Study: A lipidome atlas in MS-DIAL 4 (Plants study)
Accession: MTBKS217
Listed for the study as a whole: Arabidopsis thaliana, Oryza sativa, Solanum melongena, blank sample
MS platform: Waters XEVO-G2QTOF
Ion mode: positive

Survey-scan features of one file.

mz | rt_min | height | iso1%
712.6655 | 8.31 | 4.8e2 | -
128.1070 | 8.31 | 3.2e2 | -
872.5796 | 8.34 | 2.6e3 | -
943.8097 | 8.34 | 2.0e3 | -
929.8076 | 8.34 | 9.4e2 | -
872.5161 | 8.34 | 8.4e2 | -
893.5410 | 8.34 | 7.6e2 | -
251.1825 | 8.34 | 7.1e2 | -
171.1478 | 8.34 | 5.7e2 | -
705.6292 | 8.36 | 1.5e3 | -
419.3100 | 8.36 | 6.8e2 | -
121.1207 | 8.36 | 6.6e2 | -
956.8121 | 8.36 | 6.1e2 | -
835.7661 | 8.36 | 4.6e2 | -
409.3847 | 8.37 | 1.4e3 | -
1028.8973 | 8.37 | 1.1e3 | -
853.7507 | 8.37 | 7.2e2 | -
898.5279 | 8.37 | 6.9e2 | -
444.4001 | 8.37 | 3.0e2 | -
912.7997 | 8.40 | 1.7e3 | -
969.8259 | 8.40 | 1.7e3 | -
834.7452 | 8.40 | 1.2e3 | -
899.6044 | 8.40 | 1.2e3 | -
1010.8844 | 8.40 | 7.3e2 | -
973.8413 | 8.40 | 7.1e2 | -
756.5454 | 8.40 | 4.7e2 | -
899.5546 | 8.40 | 4.6e2 | -
279.1578 | 8.42 | 9.2e2 | -
986.8500 | 8.42 | 7.4e2 | -
796.7317 | 8.42 | 6.4e2 | 71
450.3616 | 8.42 | 4.9e2 | -
899.0340 | 8.42 | 3.3e2 | -
103.1118 | 8.42 | 2.9e2 | -
736.6778 | 8.44 | 2.4e3 | 40
774.7116 | 8.44 | 2.0e3 | -
861.7648 | 8.44 | 1.3e3 | -
920.7090 | 8.44 | 1.2e3 | 73
671.6556 | 8.44 | 5.6e2 | -
125.1053 | 8.44 | 3.8e2 | -
977.8455 | 8.44 | 3.5e2 | -
860.7962 | 8.46 | 6.9e2 | -
420.3212 | 8.46 | 4.1e2 | -
751.7015 | 8.46 | 4.1e2 | -
944.8531 | 8.46 | 3.4e2 | -
925.6941 | 8.47 | 1.7e3 | -
822.7572 | 8.47 | 1.2e3 | 50
890.5542 | 8.47 | 3.7e2 | -
688.4845 | 8.47 | 3.1e2 | -
953.8336 | 8.50 | 2.5e3 | 47
925.6380 | 8.50 | 2.4e3 | -
1054.9032 | 8.50 | 1.4e3 | 48
980.8529 | 8.50 | 1.3e3 | -
998.8314 | 8.50 | 9.6e2 | 69
982.8276 | 8.50 | 8.4e2 | -
419.3247 | 8.50 | 4.7e2 | -
997.8523 | 8.50 | 4.7e2 | -
237.1746 | 8.50 | 2.7e2 | -
982.8472 | 8.52 | 5.7e2 | 91
1008.8855 | 8.52 | 3.5e2 | -
139.1253 | 8.52 | 3.4e2 | -
903.5968 | 8.52 | 3.3e2 | -
698.6526 | 8.55 | 6.6e2 | -
947.7428 | 8.55 | 5.5e2 | -
810.7672 | 8.55 | 5.5e2 | -
784.5534 | 8.55 | 5.4e2 | -
987.7269 | 8.55 | 2.9e2 | -
862.7879 | 8.56 | 1.1e3 | -
855.7248 | 8.56 | 4.2e2 | -
978.8693 | 8.58 | 1.2e3 | 35
251.1853 | 8.58 | 8.5e2 | -
904.7977 | 8.58 | 8.3e2 | -
151.0972 | 8.58 | 5.9e2 | -
815.7499 | 8.58 | 5.3e2 | -
811.7562 | 8.58 | 3.3e2 | -
991.8602 | 8.60 | 1.5e3 | -
955.7711 | 8.60 | 1.3e3 | -
918.8219 | 8.60 | 1.1e3 | -
864.7962 | 8.60 | 4.3e2 | -
714.5135 | 8.60 | 3.4e2 | -
209.0810 | 8.60 | 3.3e2 | -
888.7994 | 8.63 | 1.3e3 | -
863.7715 | 8.63 | 1.2e3 | -
862.8095 | 8.63 | 5.2e2 | -
957.7716 | 8.63 | 2.8e2 | -
877.8138 | 8.66 | 2.6e3 | -
895.7100 | 8.66 | 2.0e3 | 59
128.1079 | 8.66 | 3.7e2 | -
198.1598 | 8.66 | 3.3e2 | -
945.8351 | 8.70 | 1.1e3 | -
711.6685 | 8.70 | 8.3e2 | -
930.8391 | 8.70 | 7.7e2 | -
171.1393 | 8.70 | 5.8e2 | -
1570.4184 | 8.70 | 5.5e2 | -
913.8143 | 8.70 | 5.0e2 | -
736.6956 | 8.72 | 2.3e3 | 65
664.5927 | 8.72 | 1.5e3 | -
1030.8954 | 8.72 | 8.0e2 | -
988.8495 | 8.72 | 7.9e2 | -
958.8296 | 8.72 | 7.7e2 | -
836.7658 | 8.72 | 6.1e2 | -
1055.8414 | 8.74 | 7.1e2 | -
660.6612 | 8.74 | 5.3e2 | -
595.5663 | 8.77 | 2.6e3 | -
901.6705 | 8.77 | 2.2e3 | -
947.7450 | 8.77 | 1.7e3 | 47
682.6498 | 8.77 | 1.7e3 | -
717.6325 | 8.77 | 9.1e2 | -
828.7664 | 8.77 | 7.8e2 | -
741.7083 | 8.77 | 7.2e2 | -
984.8523 | 8.77 | 7.1e2 | -
792.7249 | 8.77 | 6.5e2 | -
397.3793 | 8.77 | 5.5e2 | -
1019.8671 | 8.77 | 2.8e2 | -
418.2450 | 8.77 | 2.7e2 | -
545.5086 | 8.80 | 2.3e3 | -
956.8513 | 8.80 | 2.2e3 | -
577.5561 | 8.80 | 2.0e3 | -
395.3668 | 8.80 | 1.9e3 | 22
996.8588 | 8.80 | 1.9e3 | 78
982.8382 | 8.80 | 1.2e3 | -
190.9601 | 8.80 | 1.2e3 | -
862.7989 | 8.80 | 1.2e3 | -
1005.8577 | 8.80 | 7.8e2 | -
740.7106 | 8.80 | 7.7e2 | -
756.5375 | 8.80 | 6.8e2 | -
568.4275 | 8.80 | 4.2e2 | -
1011.8893 | 8.80 | 3.5e2 | -
149.9326 | 8.84 | 2.4e3 | -
894.5430 | 8.84 | 2.4e3 | -
188.9598 | 8.84 | 2.0e3 | -
147.9311 | 8.84 | 1.8e3 | -
738.6958 | 8.84 | 1.7e3 | -
190.9566 | 8.84 | 1.7e3 | -
863.7879 | 8.84 | 1.4e3 | -
927.6194 | 8.84 | 1.1e3 | -
931.6288 | 8.84 | 9.8e2 | -
927.9937 | 8.84 | 8.8e2 | -
171.1505 | 8.84 | 8.6e2 | -
758.5662 | 8.84 | 7.4e2 | -
756.5581 | 8.84 | 7.1e2 | -
712.4901 | 8.84 | 6.5e2 | -
780.5443 | 8.84 | 4.9e2 | -
1020.8949 | 8.84 | 4.9e2 | -
893.5346 | 8.87 | 2.1e3 | -
824.7743 | 8.87 | 1.9e3 | -
890.7797 | 8.87 | 1.2e3 | -
714.4991 | 8.87 | 1.1e3 | -
908.5185 | 8.87 | 6.0e2 | -
167.0358 | 8.87 | 5.7e2 | -
690.5003 | 8.87 | 5.6e2 | -
419.3151 | 8.87 | 5.6e2 | -
1006.8732 | 8.87 | 4.5e2 | -
279.1602 | 8.91 | 1.0e3 | -
700.6962 | 8.91 | 9.8e2 | -
889.8165 | 8.91 | 8.7e2 | -
777.7236 | 8.91 | 6.2e2 | -
893.8140 | 8.91 | 4.8e2 | -
980.8638 | 8.93 | 1.5e3 | -
959.7927 | 8.93 | 7.9e2 | -
998.8712 | 8.93 | 5.3e2 | -
1069.8942 | 8.93 | 4.2e2 | -
1070.9404 | 8.93 | 3.9e2 | -
892.8224 | 8.95 | 1.6e3 | -
891.8134 | 8.95 | 1.3e3 | -
764.7189 | 8.95 | 1.1e3 | -
925.8359 | 8.95 | 5.1e2 | -
383.3716 | 8.97 | 1.5e3 | -
1068.9129 | 8.97 | 1.0e3 | -
915.8410 | 8.97 | 5.8e2 | -
1006.9082 | 8.97 | 5.0e2 | -
790.7441 | 8.99 | 2.4e3 | 63
914.8180 | 8.99 | 1.8e3 | -
537.4480 | 8.99 | 8.9e2 | -
897.7420 | 8.99 | 8.9e2 | -
724.7000 | 8.99 | 5.0e2 | -
873.6057 | 8.99 | 3.9e2 | -
873.5630 | 8.99 | 3.8e2 | -
698.6779 | 9.01 | 1.3e3 | -
920.8581 | 9.01 | 6.8e2 | -
941.8404 | 9.01 | 6.6e2 | -
948.8560 | 9.01 | 4.2e2 | -
198.1614 | 9.01 | 3.2e2 | -
485.4324 | 9.01 | 2.9e2 | -
992.8881 | 9.03 | 1.4e3 | -
634.6474 | 9.03 | 1.2e3 | -
195.1226 | 9.03 | 6.4e2 | -
890.5493 | 9.03 | 4.7e2 | -
139.1194 | 9.03 | 2.8e2 | -
726.6995 | 9.04 | 1.9e3 | 45
395.3697 | 9.04 | 1.5e3 | -
959.8573 | 9.04 | 1.0e3 | -
898.7390 | 9.04 | 9.1e2 | -
817.7542 | 9.04 | 9.0e2 | -
976.8643 | 9.04 | 8.3e2 | 77
731.7622 | 9.04 | 6.0e2 | -
660.6437 | 9.04 | 5.5e2 | -
171.1364 | 9.04 | 5.3e2 | -
880.8050 | 9.04 | 5.1e2 | -
675.5990 | 9.04 | 3.8e2 | -
923.7522 | 9.06 | 2.0e3 | -
973.8456 | 9.06 | 7.8e2 | -
892.7901 | 9.06 | 5.7e2 | -
916.8442 | 9.08 | 1.7e3 | -
816.7627 | 9.08 | 1.4e3 | -
129.0993 | 9.08 | 8.6e2 | -
1033.9230 | 9.08 | 7.0e2 | -
990.8704 | 9.08 | 6.6e2 | -
712.4913 | 9.08 | 4.6e2 | -
973.8866 | 9.11 | 1.2e3 | -
949.7549 | 9.15 | 1.8e3 | -
605.5903 | 9.15 | 1.3e3 | -
999.8573 | 9.15 | 1.2e3 | 43
734.6734 | 9.15 | 1.0e3 | -
607.5969 | 9.15 | 8.9e2 | -
1016.8752 | 9.15 | 6.4e2 | -
986.8765 | 9.15 | 5.9e2 | -
1059.9327 | 9.15 | 5.4e2 | -
444.4038 | 9.15 | 5.3e2 | -
151.1004 | 9.15 | 4.9e2 | -
193.1423 | 9.15 | 2.7e2 | -
1044.9231 | 9.19 | 2.1e3 | -
966.8528 | 9.19 | 1.4e3 | -
682.6507 | 9.19 | 1.2e3 | -
151.0940 | 9.19 | 5.2e2 | -
701.6961 | 9.19 | 4.3e2 | -
142.1239 | 9.19 | 2.7e2 | -
715.6797 | 9.22 | 1.8e3 | -
279.1547 | 9.22 | 7.5e2 | -
139.1233 | 9.22 | 4.0e2 | -
1025.8869 | 9.25 | 1.6e3 | 84
976.7893 | 9.25 | 1.1e3 | -
706.6417 | 9.25 | 1.0e3 | -
968.8710 | 9.25 | 1.0e3 | -
1012.9075 | 9.25 | 5.8e2 | -
1024.8996 | 9.28 | 2.6e3 | -
537.4435 | 9.28 | 1.1e3 | -
890.8193 | 9.28 | 9.1e2 | -
111.0916 | 9.28 | 7.3e2 | -
167.0344 | 9.28 | 7.2e2 | -
1028.9014 | 9.28 | 4.7e2 | -
892.8311 | 9.28 | 4.4e2 | -
450.3517 | 9.28 | 4.2e2 | -
128.1079 | 9.28 | 3.8e2 | -
907.5281 | 9.28 | 3.5e2 | -
978.8710 | 9.31 | 1.2e3 | 87
968.8305 | 9.31 | 9.5e2 | -
449.3286 | 9.31 | 4.7e2 | -
241.2067 | 9.31 | 4.2e2 | -
916.8327 | 9.34 | 2.4e3 | -
745.6723 | 9.34 | 1.1e3 | 64
766.7279 | 9.34 | 8.3e2 | -
338.3389 | 9.34 | 5.8e2 | -
383.3656 | 9.35 | 2.3e3 | 33
129.1030 | 9.35 | 9.7e2 | -
1034.8762 | 9.35 | 8.0e2 | -
188.9593 | 9.37 | 1.2e3 | -
985.8427 | 9.37 | 7.2e2 | -
125.1067 | 9.37 | 4.7e2 | -
1008.9049 | 9.37 | 3.7e2 | -
409.3884 | 9.39 | 8.5e2 | -
537.4347 | 9.39 | 8.3e2 | -
1033.8725 | 9.39 | 7.2e2 | -
1008.8778 | 9.39 | 5.3e2 | -
393.2899 | 9.39 | 4.5e2 | -
371.3160 | 9.39 | 4.3e2 | -
195.1248 | 9.39 | 4.2e2 | -
167.0389 | 9.39 | 4.0e2 | -
919.8428 | 9.41 | 2.3e3 | -
883.7724 | 9.41 | 8.5e2 | -
1021.9230 | 9.41 | 8.0e2 | -
1050.9184 | 9.41 | 6.3e2 | -
804.7447 | 9.41 | 3.8e2 | -
327.0714 | 9.41 | 3.5e2 | -
182.1899 | 9.41 | 3.3e2 | -
909.7882 | 9.43 | 2.1e3 | -
754.7306 | 9.43 | 1.4e3 | 42
971.6719 | 9.43 | 8.9e2 | -
677.6183 | 9.43 | 7.8e2 | 38
778.7413 | 9.43 | 7.2e2 | -
171.1312 | 9.43 | 2.9e2 | -
942.8504 | 9.46 | 1.6e3 | 87
147.9331 | 9.46 | 1.4e3 | -
268.2264 | 9.46 | 7.6e2 | -
690.5080 | 9.46 | 6.2e2 | -
893.5386 | 9.46 | 5.5e2 | -
167.0311 | 9.46 | 4.7e2 | -
712.4817 | 9.46 | 4.3e2 | -
968.8679 | 9.49 | 1.8e3 | 62
395.3723 | 9.49 | 1.5e3 | -
909.6518 | 9.49 | 1.2e3 | 82
969.8313 | 9.49 | 5.8e2 | -
720.6527 | 9.49 | 5.5e2 | -
114.0942 | 9.49 | 3.2e2 | -
1371.2974 | 9.51 | 1.7e3 | -
735.6756 | 9.51 | 1.5e3 | -
823.7307 | 9.51 | 1.2e3 | -
562.5323 | 9.51 | 1.1e3 | -
951.7787 | 9.51 | 1.0e3 | 74
975.8822 | 9.51 | 9.7e2 | -
918.8535 | 9.51 | 9.0e2 | -
919.8314 | 9.51 | 8.6e2 | -
925.7520 | 9.51 | 7.3e2 | -
714.5025 | 9.51 | 6.9e2 | -
926.7774 | 9.51 | 6.1e2 | -
1061.9498 | 9.51 | 4.2e2 | -
1049.9312 | 9.51 | 4.1e2 | -
410.3843 | 9.51 | 3.7e2 | -
933.7615 | 9.51 | 3.1e2 | -
727.7156 | 9.54 | 1.0e3 | -
674.6728 | 9.54 | 1.0e3 | -
823.7431 | 9.54 | 8.4e2 | -
483.4964 | 9.54 | 7.9e2 | -
338.3324 | 9.54 | 6.9e2 | -
861.8030 | 9.54 | 6.8e2 | -
931.6761 | 9.54 | 6.7e2 | -
682.6460 | 9.54 | 4.8e2 | -
931.7452 | 9.57 | 1.4e3 | -
129.0978 | 9.57 | 1.1e3 | -
1013.9100 | 9.57 | 5.1e2 | -
234.0588 | 9.57 | 2.8e2 | -
688.6880 | 9.61 | 1.9e3 | -
1027.9026 | 9.61 | 1.7e3 | -
1026.9051 | 9.61 | 1.5e3 | -
1072.9285 | 9.61 | 8.2e2 | -
956.6220 | 9.61 | 6.9e2 | -
1013.8891 | 9.61 | 6.3e2 | -
1072.9709 | 9.61 | 5.7e2 | -
1086.9560 | 9.61 | 4.6e2 | 106
994.8804 | 9.64 | 1.1e3 | -
190.9610 | 9.64 | 8.8e2 | -
860.7977 | 9.64 | 8.2e2 | -
419.3131 | 9.64 | 4.1e2 | -
780.5586 | 9.64 | 3.3e2 | -
794.7501 | 9.64 | 3.1e2 | -
997.6796 | 9.66 | 2.6e3 | 47
913.7737 | 9.66 | 1.9e3 | -
936.8502 | 9.66 | 1.3e3 | -
952.8678 | 9.66 | 6.4e2 | -
338.3446 | 9.66 | 4.1e2 | -
844.7789 | 9.68 | 1.0e3 | -
988.8505 | 9.68 | 8.8e2 | -
810.7752 | 9.68 | 6.7e2 | -
1426.3674 | 9.68 | 5.1e2 | -
894.5449 | 9.68 | 3.2e2 | -
961.8003 | 9.69 | 1.0e3 | -
167.0350 | 9.69 | 6.0e2 | -
450.3553 | 9.69 | 3.5e2 | -
988.8680 | 9.71 | 8.0e2 | -
988.8236 | 9.71 | 4.7e2 | -
193.1455 | 9.71 | 3.9e2 | -
1426.4032 | 9.71 | 2.9e2 | -
1053.9189 | 9.71 | 2.7e2 | -
485.4345 | 9.71 | 2.7e2 | -
962.8139 | 9.73 | 2.0e3 | -
1023.8991 | 9.73 | 1.9e3 | -
743.7411 | 9.73 | 1.2e3 | -
449.3359 | 9.73 | 1.1e3 | -
1010.8907 | 9.73 | 8.0e2 | -
1000.9105 | 9.73 | 7.1e2 | -
1098.9514 | 9.73 | 4.6e2 | -
128.1096 | 9.73 | 3.5e2 | -
702.7067 | 9.75 | 1.2e3 | 43
870.7927 | 9.75 | 1.0e3 | -
871.5440 | 9.75 | 6.9e2 | -
1003.7902 | 9.75 | 5.4e2 | -
156.1170 | 9.75 | 3.5e2 | -
742.7065 | 9.76 | 2.5e3 | 59
262.0538 | 9.76 | 3.3e2 | -
833.7943 | 9.76 | 3.0e2 | -
742.6953 | 9.78 | 1.3e3 | -
171.1513 | 9.78 | 7.6e2 | -
946.8309 | 9.78 | 6.4e2 | -
744.7296 | 9.78 | 4.5e2 | -
873.5811 | 9.78 | 3.8e2 | -
671.6714 | 9.80 | 9.9e2 | -
918.8439 | 9.80 | 9.1e2 | -
766.7352 | 9.80 | 6.8e2 | -
1007.8894 | 9.80 | 4.5e2 | -
729.7211 | 9.80 | 1.3e3 | -
696.6638 | 9.80 | 1.2e3 | 52
818.7501 | 9.80 | 4.6e2 | -
717.7225 | 9.80 | 4.4e2 | -
769.7382 | 9.81 | 2.5e3 | -
944.8579 | 9.81 | 1.7e3 | -
809.7725 | 9.82 | 8.3e2 | -
226.1806 | 9.82 | 5.6e2 | -
371.3172 | 9.82 | 3.8e2 | -
808.7857 | 9.82 | 3.8e2 | -
1026.7976 | 9.82 | 2.8e2 | -
1046.8870 | 9.84 | 3.8e2 | -
195.1280 | 9.84 | 3.6e2 | -
393.2843 | 9.84 | 3.1e2 | -
769.7501 | 9.84 | 2.3e3 | -
858.8089 | 9.84 | 2.0e3 | -
1009.9166 | 9.84 | 1.2e3 | -
880.8278 | 9.84 | 1.1e3 | -
747.6023 | 9.84 | 5.4e2 | -
899.8389 | 9.84 | 4.4e2 | -
139.0465 | 9.84 | 3.9e2 | -
756.5489 | 9.84 | 3.2e2 | -
